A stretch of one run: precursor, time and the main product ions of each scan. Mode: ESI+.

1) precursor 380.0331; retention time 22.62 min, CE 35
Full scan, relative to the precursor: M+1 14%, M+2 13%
[311.922,100]

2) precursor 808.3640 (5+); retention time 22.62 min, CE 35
[981.813,100]
[977.523,27]
[953.632,20]
[956.895,13]
[785.831,12]
[782.151,10]
[973.064,10]
[780.188,9]
[984.861,6]
[949.342,6]

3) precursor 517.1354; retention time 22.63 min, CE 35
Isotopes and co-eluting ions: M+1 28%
[499.166,100]
[163.172,3]
[337.115,2]

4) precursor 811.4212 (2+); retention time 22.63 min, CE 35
[736.926,100]
[680.510,37]
[1165.557,16]
[679.902,13]
[666.214,11]
[722.736,11]
[788.317,10]
[793.715,8]
[789.054,7]
[1164.537,6]

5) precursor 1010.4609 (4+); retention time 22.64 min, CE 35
[1308.589,100]
[981.822,80]
[1309.261,69]
[977.405,48]
[1270.667,41]
[1302.951,37]
[1271.341,15]
[973.159,14]
[1237.874,12]
[1264.650,12]

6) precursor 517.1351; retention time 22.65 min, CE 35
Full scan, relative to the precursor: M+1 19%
[499.068,100]
[163.088,3]
[337.148,3]

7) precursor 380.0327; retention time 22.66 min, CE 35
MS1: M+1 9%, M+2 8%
[311.923,100]

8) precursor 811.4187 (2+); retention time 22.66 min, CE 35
[736.757,100]
[680.228,49]
[737.505,38]
[788.447,24]
[1165.500,20]
[680.997,17]
[666.264,17]
[723.040,15]
[728.051,8]
[1164.503,8]

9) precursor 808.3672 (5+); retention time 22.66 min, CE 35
[981.815,100]
[977.722,34]
[957.111,17]
[785.654,16]
[953.185,15]
[782.116,13]
[953.869,11]
[780.092,10]
[977.088,10]
[1237.249,7]

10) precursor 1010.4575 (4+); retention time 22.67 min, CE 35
[1308.696,100]
[981.688,70]
[977.330,35]
[1270.796,34]
[1308.087,28]
[1302.731,19]
[1275.610,11]
[1236.965,11]
[1303.410,11]
[974.735,10]

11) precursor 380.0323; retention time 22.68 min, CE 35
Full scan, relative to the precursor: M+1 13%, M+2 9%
[311.947,100]

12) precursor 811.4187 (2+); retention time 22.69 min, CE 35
[736.957,100]
[680.252,40]
[788.465,21]
[1165.555,16]
[723.000,16]
[793.781,11]
[680.965,10]
[666.222,9]
[1222.495,9]
[1066.443,7]

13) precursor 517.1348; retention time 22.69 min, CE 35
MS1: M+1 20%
[499.046,100]
[163.028,3]
[336.970,3]

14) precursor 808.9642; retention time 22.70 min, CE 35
[785.744,100]
[782.278,40]
[780.423,35]
[778.494,33]
[763.067,12]
[775.800,12]
[779.704,11]
[776.688,10]
[781.438,9]
[791.347,9]

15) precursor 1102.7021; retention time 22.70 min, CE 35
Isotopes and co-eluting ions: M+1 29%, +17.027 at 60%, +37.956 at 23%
[666.271,100]
[665.293,79]
[1084.452,58]
[486.231,37]
[648.233,31]
[1044.326,30]
[647.216,25]
[485.168,17]
[607.316,15]
[989.453,13]

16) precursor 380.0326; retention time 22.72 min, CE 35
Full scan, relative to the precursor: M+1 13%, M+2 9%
[311.943,100]

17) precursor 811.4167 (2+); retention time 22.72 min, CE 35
[736.765,100]
[680.201,43]
[737.412,31]
[680.927,18]
[1165.582,17]
[666.461,15]
[788.313,14]
[722.771,13]
[1164.619,9]
[793.544,9]

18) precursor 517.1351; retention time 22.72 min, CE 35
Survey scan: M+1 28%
[499.047,100]
[163.083,2]
[436.020,2]
[337.016,1]
[355.004,1]

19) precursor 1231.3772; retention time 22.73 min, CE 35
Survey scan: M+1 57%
[933.453,100]
[731.260,98]

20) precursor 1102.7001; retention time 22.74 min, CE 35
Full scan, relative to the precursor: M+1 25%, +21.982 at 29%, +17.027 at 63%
[666.362,100]
[665.243,58]
[1084.559,40]
[1044.349,26]
[648.454,25]
[647.439,20]
[486.272,18]
[485.213,17]
[608.359,10]
[971.363,9]

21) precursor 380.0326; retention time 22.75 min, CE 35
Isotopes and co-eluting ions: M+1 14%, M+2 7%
[311.908,100]

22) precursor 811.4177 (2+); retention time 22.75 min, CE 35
[737.151,100]
[680.594,49]
[736.461,26]
[1165.468,21]
[679.941,16]
[793.671,15]
[788.298,14]
[666.510,13]
[722.781,12]
[1164.445,9]

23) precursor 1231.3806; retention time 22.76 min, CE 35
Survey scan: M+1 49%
[1203.204,100]
[1212.350,63]
[852.509,31]
[853.664,27]

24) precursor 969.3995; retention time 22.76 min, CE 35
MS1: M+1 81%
[937.190,100]
[775.299,83]
[807.231,73]
[613.233,36]
[645.177,30]
[919.236,22]
[757.040,13]
[774.684,12]
[951.253,12]
[814.285,10]

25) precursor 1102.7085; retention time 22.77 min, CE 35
[666.352,100]
[665.370,97]
[1084.592,47]
[486.306,30]
[648.370,30]
[647.389,17]
[1044.468,12]
[608.305,11]
[892.264,11]
[893.386,11]

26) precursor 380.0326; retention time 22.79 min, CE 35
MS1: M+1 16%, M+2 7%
[311.939,100]

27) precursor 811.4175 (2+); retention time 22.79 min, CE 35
[736.754,100]
[680.226,52]
[737.469,35]
[1165.532,22]
[788.315,20]
[680.965,17]
[666.195,15]
[722.841,12]
[793.962,10]
[1222.492,10]

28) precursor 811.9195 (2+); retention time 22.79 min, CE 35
[737.469,100]
[680.616,56]
[736.672,31]
[788.815,20]
[1166.548,16]
[723.543,13]
[666.521,12]
[1165.558,10]
[681.450,10]
[789.481,9]

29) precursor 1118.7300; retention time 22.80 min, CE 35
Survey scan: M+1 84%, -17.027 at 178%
[961.209,100]
[936.806,80]
[852.632,67]
[682.232,49]
[833.988,45]
[630.111,40]
[396.153,40]
[501.424,30]
[919.847,28]
[623.199,17]

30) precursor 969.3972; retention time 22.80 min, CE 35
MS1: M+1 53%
[937.165,100]
[807.168,54]
[775.230,49]
[613.281,32]
[645.191,23]
[757.171,13]
[919.181,11]
[814.181,9]
[947.683,8]
[950.711,8]

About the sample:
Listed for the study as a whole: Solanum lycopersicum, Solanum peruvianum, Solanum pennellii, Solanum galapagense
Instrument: LTQ-FT (Thermo Fisher Scientific)
Sample: organism: Solanum lycopersicum; cultivar: Furikoma; tissue: fruit
Project: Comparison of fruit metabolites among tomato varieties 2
